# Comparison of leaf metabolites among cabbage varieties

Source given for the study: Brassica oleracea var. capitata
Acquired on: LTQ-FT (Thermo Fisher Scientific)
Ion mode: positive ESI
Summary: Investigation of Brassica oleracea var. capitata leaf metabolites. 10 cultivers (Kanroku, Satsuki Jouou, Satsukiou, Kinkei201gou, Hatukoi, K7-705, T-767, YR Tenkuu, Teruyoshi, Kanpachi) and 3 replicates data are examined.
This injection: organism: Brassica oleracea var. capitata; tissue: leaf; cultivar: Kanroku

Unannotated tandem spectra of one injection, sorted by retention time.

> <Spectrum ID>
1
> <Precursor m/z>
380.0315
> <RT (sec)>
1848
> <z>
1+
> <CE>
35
311.9578(100)
//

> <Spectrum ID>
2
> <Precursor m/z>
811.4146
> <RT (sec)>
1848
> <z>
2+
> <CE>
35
666.1455(12) 666.9633(3) 680.1306(49) 680.9990(11) 722.6113(9) 723.3879(5) 727.6611(3) 736.6360(100) 737.4321(20) 787.7979(9)
788.5775(13) 793.2447(7) 794.0786(3) 802.1194(6) 1065.5403(7) 1066.6096(6) 1164.5542(14) 1165.5717(12) 1166.5653(4) 1221.5615(5)
1222.5867(5)
//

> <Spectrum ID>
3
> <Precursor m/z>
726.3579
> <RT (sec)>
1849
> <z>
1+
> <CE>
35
384.2234(9) 429.3008(14) 431.3989(10) 448.4283(14) 466.3199(9) 516.1900(24) 527.0656(13) 549.4543(12) 583.3802(10) 596.4950(31)
608.3249(49) 609.3484(61) 613.6041(42) 627.6200(100) 628.5944(17) 644.8444(14) 648.1222(10) 689.1888(14) 690.2330(11) 703.6790(11)
707.5138(33) 708.5136(44)
//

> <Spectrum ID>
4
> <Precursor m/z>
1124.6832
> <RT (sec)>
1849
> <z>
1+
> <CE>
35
994.6260(7) 995.5906(7) 1037.6158(4) 1038.6384(4) 1065.6372(100) 1066.6548(100) 1095.6471(4) 1096.6857(4) 1105.7283(25) 1106.6970(24)
//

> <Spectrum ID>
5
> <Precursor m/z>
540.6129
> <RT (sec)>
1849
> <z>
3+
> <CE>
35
485.5197(4) 491.4105(12) 509.7897(12) 519.8210(10) 524.2797(6) 525.7077(15) 736.7084(100) 808.4780(3)
//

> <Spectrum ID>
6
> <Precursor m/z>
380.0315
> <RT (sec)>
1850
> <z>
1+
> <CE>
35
311.9254(100)
//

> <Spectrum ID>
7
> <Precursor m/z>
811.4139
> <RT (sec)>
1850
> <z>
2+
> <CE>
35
538.3687(3) 666.1721(16) 680.1580(50) 680.9463(13) 722.8577(19) 736.6507(100) 737.4821(29) 788.2425(19) 789.1966(4) 793.6060(8)
801.6743(3) 802.3062(4) 1065.4641(6) 1066.5811(6) 1164.5967(14) 1165.5973(11) 1166.6327(5) 1221.5342(4) 1222.5869(5) 1223.5559(4)
//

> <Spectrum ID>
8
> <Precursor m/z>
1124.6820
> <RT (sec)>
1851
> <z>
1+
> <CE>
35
994.6544(7) 995.6338(7) 1038.6514(4) 1065.7031(77) 1066.6393(100) 1096.7556(4) 1105.6696(15) 1106.6351(26)
//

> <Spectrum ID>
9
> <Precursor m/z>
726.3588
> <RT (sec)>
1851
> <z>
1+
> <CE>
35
453.6654(32) 468.9134(20) 491.4481(22) 493.5921(14) 550.9622(12) 564.5126(26) 572.3857(13) 582.0201(15) 595.3913(25) 596.5457(30)
608.2414(44) 609.3701(79) 613.3498(100) 627.0460(49) 627.6544(60) 628.6585(27) 661.3040(14) 670.8724(26) 686.3173(23) 697.1704(14)
708.0740(88) 708.7476(25)
//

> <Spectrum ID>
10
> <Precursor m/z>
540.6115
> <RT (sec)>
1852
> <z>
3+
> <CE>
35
167.0739(33) 274.0582(21) 276.0643(33) 288.6354(34) 306.2184(17) 308.1398(15) 313.1445(25) 379.0784(49) 396.3018(17) 404.5663(46)
412.4778(25) 489.8419(62) 493.7358(20) 505.1874(14) 507.1734(57) 511.3461(24) 519.5596(41) 522.2906(100) 523.1854(54) 558.7133(24)
643.0728(27) 736.4324(53)
//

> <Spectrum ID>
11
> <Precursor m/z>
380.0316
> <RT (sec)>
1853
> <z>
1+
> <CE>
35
311.9586(100)
//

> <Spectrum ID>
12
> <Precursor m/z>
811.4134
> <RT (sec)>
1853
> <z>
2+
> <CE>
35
666.0546(12) 680.0977(41) 680.9384(12) 722.6853(10) 728.1506(5) 736.5894(100) 737.4734(16) 787.8440(7) 788.6396(11) 793.2325(8)
801.7787(5) 994.3413(3) 1065.5338(5) 1066.4796(6) 1164.5886(13) 1165.5887(11) 1166.5681(3) 1221.5809(7) 1222.5828(5)
//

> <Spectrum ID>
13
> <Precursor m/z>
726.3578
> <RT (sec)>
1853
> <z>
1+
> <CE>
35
276.2462(20) 285.2005(8) 371.2485(16) 486.1310(13) 499.1793(14) 596.2509(11) 608.2110(55) 609.1577(55) 611.3897(13) 613.5242(49)
627.5916(100) 628.4882(12) 630.9051(16) 633.6414(9) 640.4603(16) 644.9706(13) 657.1115(13) 680.0169(9) 681.5256(8) 690.4671(15)
707.3669(17) 708.3650(18)
//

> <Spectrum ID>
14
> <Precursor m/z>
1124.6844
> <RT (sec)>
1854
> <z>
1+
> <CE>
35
994.5646(7) 995.6680(6) 1037.6704(4) 1038.6676(4) 1065.6172(89) 1066.6230(100) 1096.7817(4) 1105.6980(22) 1106.6406(25)
//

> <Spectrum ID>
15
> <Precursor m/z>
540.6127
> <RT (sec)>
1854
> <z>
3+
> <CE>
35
201.2587(13) 203.0609(32) 265.9106(25) 277.3550(100) 309.9031(32) 326.8473(34) 333.2314(11) 362.2832(15) 378.0981(7) 410.7941(27)
412.2839(7) 424.3107(35) 425.1807(18) 440.2481(10) 449.4426(30) 464.9904(6) 469.1831(13) 474.0320(28) 481.3093(14) 512.4230(33)
522.4266(15) 736.4041(87)
//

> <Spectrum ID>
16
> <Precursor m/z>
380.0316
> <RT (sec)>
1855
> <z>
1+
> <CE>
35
311.9453(100)
//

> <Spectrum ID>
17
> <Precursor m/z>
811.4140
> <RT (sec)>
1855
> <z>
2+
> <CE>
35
666.1669(13) 679.7886(15) 680.5226(44) 722.7416(13) 727.7568(3) 728.7219(3) 736.6766(100) 737.5357(26) 788.3818(23) 793.3000(7)
794.1356(8) 1065.4034(5) 1066.4257(5) 1164.5604(11) 1165.5430(16) 1166.5708(5) 1221.6481(5) 1222.6272(7)
//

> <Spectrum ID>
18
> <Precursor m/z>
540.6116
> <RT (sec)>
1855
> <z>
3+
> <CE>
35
172.3768(32) 235.3987(51) 276.3403(100) 291.2555(17) 298.1625(31) 298.8557(57) 299.9812(59) 355.2845(66) 365.8015(50) 367.6111(17)
370.1867(39) 407.2369(66) 409.4007(60) 429.4706(19) 438.4816(13) 450.2462(54) 465.0260(18) 505.2875(61) 512.0126(18) 514.1843(17)
522.6175(64) 523.2457(67)
//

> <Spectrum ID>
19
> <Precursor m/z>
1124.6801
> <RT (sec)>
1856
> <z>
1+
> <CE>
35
994.5985(7) 995.7117(6) 1038.6376(3) 1065.6627(100) 1066.6536(84) 1095.6194(3) 1105.6536(24) 1106.6570(21)
//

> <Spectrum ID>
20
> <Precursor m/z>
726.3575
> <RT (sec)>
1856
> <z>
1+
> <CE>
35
227.2801(39) 325.3290(22) 333.2975(30) 361.3165(33) 371.2666(25) 372.8212(28) 495.2268(25) 554.1168(31) 596.4795(29) 597.5043(58)
608.3912(38) 609.3332(87) 612.9869(30) 613.6547(64) 619.1099(25) 626.0988(53) 627.3563(85) 628.5121(100) 648.7225(26) 707.3206(72)
708.0304(28) 709.3451(46)
//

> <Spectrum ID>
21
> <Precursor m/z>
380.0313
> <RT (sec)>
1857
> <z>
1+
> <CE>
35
311.9359(100)
//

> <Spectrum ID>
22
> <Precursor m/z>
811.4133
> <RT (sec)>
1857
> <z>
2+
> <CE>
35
665.7978(9) 666.5172(11) 679.7873(27) 680.5277(44) 722.6912(13) 736.3146(56) 737.0091(100) 738.0089(4) 788.1881(22) 789.1074(8)
793.1451(10) 794.0775(9) 801.7454(6) 994.4946(5) 995.4863(5) 1065.4698(7) 1066.5352(6) 1164.5161(18) 1165.6069(17) 1166.5371(5)
1221.6255(7) 1222.6002(6)
//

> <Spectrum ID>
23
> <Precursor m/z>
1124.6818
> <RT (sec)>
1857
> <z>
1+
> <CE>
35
994.5448(7) 995.5571(7) 1037.6023(4) 1038.6456(4) 1065.6658(100) 1066.6370(96) 1095.7052(3) 1096.7344(3) 1105.6851(23) 1106.6685(28)
//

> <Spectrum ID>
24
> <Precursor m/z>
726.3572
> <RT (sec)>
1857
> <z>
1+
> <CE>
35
360.3532(15) 408.0844(10) 469.8111(10) 471.5034(16) 486.2169(10) 499.2447(11) 504.4179(12) 587.4550(11) 595.3328(30) 609.1617(23)
613.4865(22) 614.4139(32) 627.3658(100) 628.2505(23) 635.3343(10) 637.2377(17) 639.3924(12) 651.6784(14) 653.4706(10) 685.5121(28)
687.7795(18) 708.5849(37)
//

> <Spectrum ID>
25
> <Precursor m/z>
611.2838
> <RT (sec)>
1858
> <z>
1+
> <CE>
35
195.1247(16) 196.1344(7) 236.1915(7) 237.2016(5) 365.2078(5) 366.1770(12) 367.2819(5) 368.2322(6) 369.3328(11) 397.3022(41)
398.2950(100) 399.3102(19) 436.1758(8) 437.2218(14) 438.1954(4) 448.2191(46) 449.2348(100) 450.3044(22) 578.2392(33) 579.3740(7)
592.3311(3) 593.3835(5)
//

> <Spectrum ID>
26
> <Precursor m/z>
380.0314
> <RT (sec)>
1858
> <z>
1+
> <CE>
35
311.9531(100)
//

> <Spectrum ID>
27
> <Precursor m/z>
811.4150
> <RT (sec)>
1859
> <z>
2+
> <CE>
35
308.2466(3) 666.0746(15) 666.9273(3) 679.8812(23) 680.4890(36) 681.4527(3) 722.7435(13) 728.1718(3) 736.6753(100) 737.5349(27)
788.1849(21) 789.1099(5) 793.5294(9) 801.8505(4) 1065.5403(5) 1066.4865(4) 1164.5715(11) 1165.5854(13) 1166.6233(4) 1221.6028(5)
1222.6344(6)
//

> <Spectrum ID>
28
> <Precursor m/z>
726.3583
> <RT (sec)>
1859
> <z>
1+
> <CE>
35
315.3754(13) 339.2575(10) 345.3436(10) 395.8630(8) 408.2545(10) 472.3851(7) 507.0994(18) 525.2919(6) 596.4963(9) 597.6253(17)
608.3929(47) 609.3745(66) 613.6063(100) 614.4368(8) 627.4420(44) 628.4812(36) 645.1240(21) 654.2695(10) 679.3638(10) 698.6708(19)
707.0287(21) 707.9575(23)
//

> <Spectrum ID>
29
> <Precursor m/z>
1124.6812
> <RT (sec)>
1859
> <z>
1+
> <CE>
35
994.5876(5) 995.6011(7) 1038.6432(4) 1065.6799(72) 1066.6328(100) 1096.6511(4) 1105.7139(18) 1106.6677(27)
//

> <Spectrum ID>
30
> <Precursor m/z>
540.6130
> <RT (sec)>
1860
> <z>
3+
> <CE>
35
298.3075(7) 325.1441(3) 327.3403(5) 456.3191(4) 491.3536(33) 508.0792(9) 509.6226(7) 513.5884(6) 523.1098(3) 525.8879(7)
529.1516(3) 569.2054(4) 736.4047(100) 737.0761(18) 888.1635(4)
//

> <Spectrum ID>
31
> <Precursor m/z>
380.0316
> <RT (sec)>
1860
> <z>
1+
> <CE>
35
311.9805(100)
//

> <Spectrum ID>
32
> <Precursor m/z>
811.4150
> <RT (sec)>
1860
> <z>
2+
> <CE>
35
308.1620(3) 666.2186(14) 667.0242(3) 679.8118(15) 680.4844(44) 722.7095(15) 728.0410(8) 736.3216(35) 736.9686(100) 738.0292(5)
788.2368(14) 788.9415(8) 793.7820(9) 801.9022(5) 994.5283(4) 1065.5377(9) 1066.4979(7) 1164.5886(9) 1165.5289(18) 1166.5640(5)
1221.6781(7) 1222.6350(8)
//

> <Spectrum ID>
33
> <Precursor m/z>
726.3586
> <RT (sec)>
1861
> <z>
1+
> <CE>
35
326.1497(15) 351.1594(11) 384.1086(31) 408.1108(15) 485.5659(29) 508.3467(15) 576.1489(14) 596.5364(44) 608.4133(30) 609.4341(65)
610.2873(16) 613.4800(52) 614.1901(16) 626.9272(18) 627.5853(100) 628.4858(38) 654.5132(12) 663.7545(17) 682.4511(19) 690.6147(13)
707.5054(70) 708.3179(32)
//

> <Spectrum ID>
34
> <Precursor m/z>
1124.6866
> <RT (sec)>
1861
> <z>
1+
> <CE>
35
994.5488(6) 995.5803(6) 1037.6500(4) 1038.7188(3) 1065.6417(100) 1066.6365(87) 1095.5927(3) 1096.7510(3) 1105.6609(25) 1106.6398(19)
//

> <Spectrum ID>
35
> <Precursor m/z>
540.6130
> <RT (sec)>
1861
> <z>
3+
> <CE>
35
193.9860(14) 214.2362(11) 296.5913(8) 299.3766(8) 302.1263(8) 314.2581(21) 327.3421(9) 396.5862(9) 420.4867(17) 449.4335(11)
452.4794(10) 453.3499(10) 471.7840(16) 483.3041(12) 489.4526(17) 491.2473(9) 504.7322(34) 522.5558(100) 523.5874(23) 736.3669(31)
808.5383(27) 985.6833(28)
//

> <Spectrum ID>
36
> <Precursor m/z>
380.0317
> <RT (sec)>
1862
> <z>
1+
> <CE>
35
311.9439(100)
//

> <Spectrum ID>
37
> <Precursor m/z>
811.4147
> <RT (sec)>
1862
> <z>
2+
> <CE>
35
308.2162(3) 665.8830(7) 666.6564(7) 680.1162(49) 681.0392(10) 722.3040(7) 723.0582(8) 727.7379(4) 736.6274(100) 737.4832(23)
787.8121(11) 788.6021(12) 793.5254(7) 801.7302(7) 994.3697(4) 1065.4978(8) 1066.5305(5) 1164.5452(15) 1165.4821(11) 1166.5270(4)
1221.5682(6) 1222.5500(7)
//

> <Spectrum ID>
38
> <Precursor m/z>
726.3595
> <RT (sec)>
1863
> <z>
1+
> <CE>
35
444.4362(22) 445.1818(12) 453.4734(20) 469.3498(11) 532.4738(20) 547.6376(13) 557.2492(15) 560.6826(13) 567.0137(15) 585.3786(17)
596.4408(13) 608.3359(26) 609.2320(70) 613.5663(69) 614.5056(25) 627.4785(100) 628.2404(20) 636.1661(13) 640.5333(19) 651.3464(14)
707.3195(41) 708.5480(37)
//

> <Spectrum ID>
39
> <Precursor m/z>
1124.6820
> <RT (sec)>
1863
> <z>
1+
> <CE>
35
994.5781(5) 995.5938(7) 1038.6185(5) 1065.7017(75) 1066.6567(100) 1095.6260(3) 1096.7386(4) 1105.6914(17) 1106.6683(25)
//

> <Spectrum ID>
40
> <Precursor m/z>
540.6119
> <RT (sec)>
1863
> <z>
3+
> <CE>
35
241.2383(20) 251.2133(8) 281.3542(11) 286.0958(28) 356.1315(7) 361.4879(11) 363.1815(22) 379.2486(26) 384.0021(19) 394.3469(15)
395.1465(43) 411.2169(15) 438.1633(37) 440.1212(96) 452.2447(56) 481.4534(8) 487.6175(39) 491.5312(100) 496.8361(29) 509.2696(8)
522.8011(23) 988.4081(21)
//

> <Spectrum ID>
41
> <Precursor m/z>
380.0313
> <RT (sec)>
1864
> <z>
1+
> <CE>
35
311.9432(100)
//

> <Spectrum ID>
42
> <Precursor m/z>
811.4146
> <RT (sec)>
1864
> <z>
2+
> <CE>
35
666.0901(21) 679.8472(34) 680.5570(57) 722.7045(21) 723.5772(5) 727.8187(9) 736.3057(75) 737.0369(100) 788.1418(29) 788.9912(8)
792.8137(4) 793.6117(15) 801.7485(7) 994.3709(6) 995.4843(5) 1065.5083(11) 1066.4661(6) 1164.5925(24) 1165.5864(18) 1166.6240(4)
1221.5803(8) 1222.5837(8)
//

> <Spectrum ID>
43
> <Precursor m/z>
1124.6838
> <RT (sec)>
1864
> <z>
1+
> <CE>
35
994.5970(8) 995.6351(6) 1037.6436(4) 1038.6907(4) 1065.6990(96) 1066.6494(100) 1095.6709(3) 1096.7844(4) 1105.6792(23) 1106.6763(26)
//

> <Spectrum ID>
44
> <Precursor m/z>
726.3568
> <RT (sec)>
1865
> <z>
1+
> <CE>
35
310.1806(21) 349.9831(32) 384.2415(14) 414.5103(44) 512.3372(16) 523.5516(17) 540.4914(28) 560.6438(20) 564.3565(22) 605.4470(25)
608.5562(36) 609.3574(100) 612.9438(29) 613.5659(20) 627.4699(56) 644.7789(18) 645.6911(16) 648.9858(16) 685.6579(18) 689.1493(21)
707.5536(75) 708.3321(57)
//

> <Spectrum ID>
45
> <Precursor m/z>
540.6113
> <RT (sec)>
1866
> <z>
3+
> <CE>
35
241.2654(17) 296.0778(34) 334.1362(42) 341.6447(25) 347.9779(39) 357.4531(35) 365.3231(14) 403.1436(17) 423.1835(12) 425.2922(16)
450.9635(14) 466.3029(16) 476.2642(14) 478.5851(23) 482.7427(37) 496.2453(37) 503.6066(20) 524.4454(40) 531.0759(43) 679.5706(30)
736.3275(100) 810.3219(39)
//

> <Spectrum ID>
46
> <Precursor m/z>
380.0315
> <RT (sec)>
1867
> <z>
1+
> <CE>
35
311.9350(100)
//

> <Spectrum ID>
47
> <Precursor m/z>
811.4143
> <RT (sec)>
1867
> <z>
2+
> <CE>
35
665.8179(7) 666.4714(9) 680.1050(48) 680.9276(14) 722.7372(15) 727.8127(5) 728.6689(3) 736.6410(100) 737.5317(26) 787.8755(9)
788.5064(16) 793.3438(7) 794.0317(6) 801.7729(4) 994.4465(4) 1065.4880(6) 1066.5759(5) 1164.5188(16) 1165.6046(17) 1166.6581(4)
1221.7134(6) 1222.6113(7)
//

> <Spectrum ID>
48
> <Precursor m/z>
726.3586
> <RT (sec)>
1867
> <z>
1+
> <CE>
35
332.6629(40) 350.1167(19) 371.1552(13) 546.2164(17) 551.5441(13) 596.3653(20) 601.4966(52) 608.8666(20) 609.4695(77) 613.3391(100)
614.3231(25) 626.9070(32) 627.5630(71) 628.6900(28) 666.3647(21) 681.5276(15) 682.4261(32) 689.3816(36) 694.0950(16) 707.0390(40)
707.9359(24) 709.4952(18)
//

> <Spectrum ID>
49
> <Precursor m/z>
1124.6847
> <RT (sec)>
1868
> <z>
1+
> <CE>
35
994.5846(6) 995.6860(6) 1038.6724(3) 1065.7217(78) 1066.6343(100) 1096.7957(4) 1105.6511(19) 1106.6294(24)
//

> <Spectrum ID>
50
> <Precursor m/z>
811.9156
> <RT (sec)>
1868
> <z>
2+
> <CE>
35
666.2350(15) 666.9741(11) 680.2978(55) 680.9199(29) 681.5826(9) 722.8671(14) 723.6585(14) 728.4782(9) 736.7692(100) 737.4807(92)
788.6485(33) 793.7403(13) 794.5126(7) 802.2781(8) 1066.5101(11) 1067.5776(5) 1164.5607(12) 1165.5804(24) 1166.6146(11) 1221.8243(6)
1222.6611(7) 1223.5581(6)
//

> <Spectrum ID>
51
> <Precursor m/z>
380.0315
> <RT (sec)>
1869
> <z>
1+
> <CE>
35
312.0445(100)
//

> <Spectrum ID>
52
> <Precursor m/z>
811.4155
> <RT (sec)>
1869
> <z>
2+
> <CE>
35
666.1456(16) 666.8821(5) 679.8166(21) 680.4462(48) 681.4839(4) 722.6907(16) 728.0014(9) 736.3690(45) 737.0534(100) 787.8423(9)
788.5345(16) 793.1517(6) 793.9267(8) 802.1382(6) 994.4310(3) 1065.4905(8) 1066.4824(7) 1164.4753(16) 1165.6492(17) 1166.6371(5)
1221.7490(6) 1222.6050(7)
//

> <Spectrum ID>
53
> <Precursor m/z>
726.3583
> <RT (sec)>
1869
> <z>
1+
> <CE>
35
307.2853(7) 333.3654(8) 346.4125(7) 382.0280(9) 400.0353(18) 405.1700(7) 417.1874(11) 474.3317(10) 514.2107(8) 592.3323(7)
596.4808(13) 599.4385(9) 609.3231(28) 611.2653(7) 613.4475(72) 614.5176(19) 625.4544(10) 627.6220(100) 628.4819(14) 678.9140(12)
693.2098(7) 707.5457(48)
//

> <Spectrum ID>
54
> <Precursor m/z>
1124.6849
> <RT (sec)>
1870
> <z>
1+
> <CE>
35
994.6013(7) 995.6570(7) 1037.6575(3) 1038.7290(3) 1065.6689(100) 1066.6543(96) 1095.6287(4) 1096.6699(4) 1105.6793(20) 1106.6588(25)
//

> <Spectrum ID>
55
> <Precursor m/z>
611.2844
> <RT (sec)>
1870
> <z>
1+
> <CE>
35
174.1273(3) 195.1077(15) 196.0963(6) 236.2351(6) 237.2246(4) 365.2774(6) 366.2421(14) 367.2565(3) 368.2856(7) 369.2806(8)
397.3444(50) 398.3080(100) 399.3650(19) 436.1891(7) 437.2168(12) 448.2251(44) 449.2390(99) 450.3036(22) 578.2404(36) 579.3777(7)
592.3477(3) 593.3511(4)
//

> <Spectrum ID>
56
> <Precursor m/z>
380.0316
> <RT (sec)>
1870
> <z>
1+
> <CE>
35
311.9239(100)
//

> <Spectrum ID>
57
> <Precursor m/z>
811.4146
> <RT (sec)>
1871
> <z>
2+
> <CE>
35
666.1272(11) 680.1932(48) 681.0262(10) 722.7302(14) 723.5546(4) 727.9894(7) 736.7097(100) 737.5204(22) 787.9324(8) 788.5760(14)
793.3954(5) 794.1591(4) 801.8777(6) 1065.5022(5) 1066.5125(6) 1164.5369(13) 1165.5280(13) 1166.5847(5) 1221.6292(6) 1222.5641(5)
//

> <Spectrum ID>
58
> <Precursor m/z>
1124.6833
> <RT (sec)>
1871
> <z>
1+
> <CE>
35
994.6708(6) 995.6141(7) 1037.6807(3) 1038.6884(5) 1065.7039(83) 1066.6492(100) 1096.5981(4) 1105.6569(18) 1106.6343(26)
//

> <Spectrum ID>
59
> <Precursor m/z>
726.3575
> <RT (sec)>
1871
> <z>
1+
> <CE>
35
225.2672(17) 348.1303(14) 415.3420(15) 487.9592(15) 545.3307(38) 546.6340(21) 550.8397(20) 553.5895(32) 554.4780(18) 573.2657(22)
596.8563(39) 608.6231(54) 613.4709(100) 614.2726(16) 618.0723(29) 627.4327(57) 628.4972(66) 651.8622(28) 657.6443(14) 664.5258(19)
707.4333(62) 708.4155(30)
//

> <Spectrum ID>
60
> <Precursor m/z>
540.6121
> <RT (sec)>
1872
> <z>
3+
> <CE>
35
179.2000(17) 209.2559(44) 221.1319(19) 269.3936(14) 270.2931(24) 299.5001(13) 327.4006(100) 355.8133(13) 363.2265(14) 379.1317(26)
403.0953(36) 411.1947(18) 443.5315(25) 449.4931(13) 477.3597(15) 497.1304(38) 505.7663(31) 522.5926(38) 525.1088(22) 532.1485(29)
566.5024(17) 736.5551(61)
//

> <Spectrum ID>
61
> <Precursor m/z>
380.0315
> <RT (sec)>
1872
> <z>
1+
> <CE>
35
311.9615(100)
//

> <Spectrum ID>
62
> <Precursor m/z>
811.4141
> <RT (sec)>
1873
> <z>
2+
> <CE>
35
665.9236(12) 666.5604(12) 679.8195(39) 680.5250(44) 722.6514(21) 723.5244(6) 727.7532(7) 736.3109(85) 737.0094(100) 737.9670(4)
788.1462(28) 793.4080(4) 794.0645(6) 801.8055(8) 994.4494(5) 1065.5385(10) 1066.4763(7) 1164.5327(20) 1165.5266(21) 1166.6102(4)
1221.6481(9) 1222.5735(7)
//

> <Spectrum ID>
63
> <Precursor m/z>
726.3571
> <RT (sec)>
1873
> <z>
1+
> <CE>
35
333.2360(20) 371.4364(35) 459.4520(21) 473.1682(16) 530.3707(12) 545.3775(22) 563.3179(22) 567.0742(22) 584.5506(21) 596.4606(34)
604.9456(13) 608.4034(30) 609.3668(54) 613.6156(85) 614.4872(18) 627.3727(100) 628.3178(29) 646.3763(26) 651.1086(16) 672.8694(27)
707.4743(89) 708.4393(48)
//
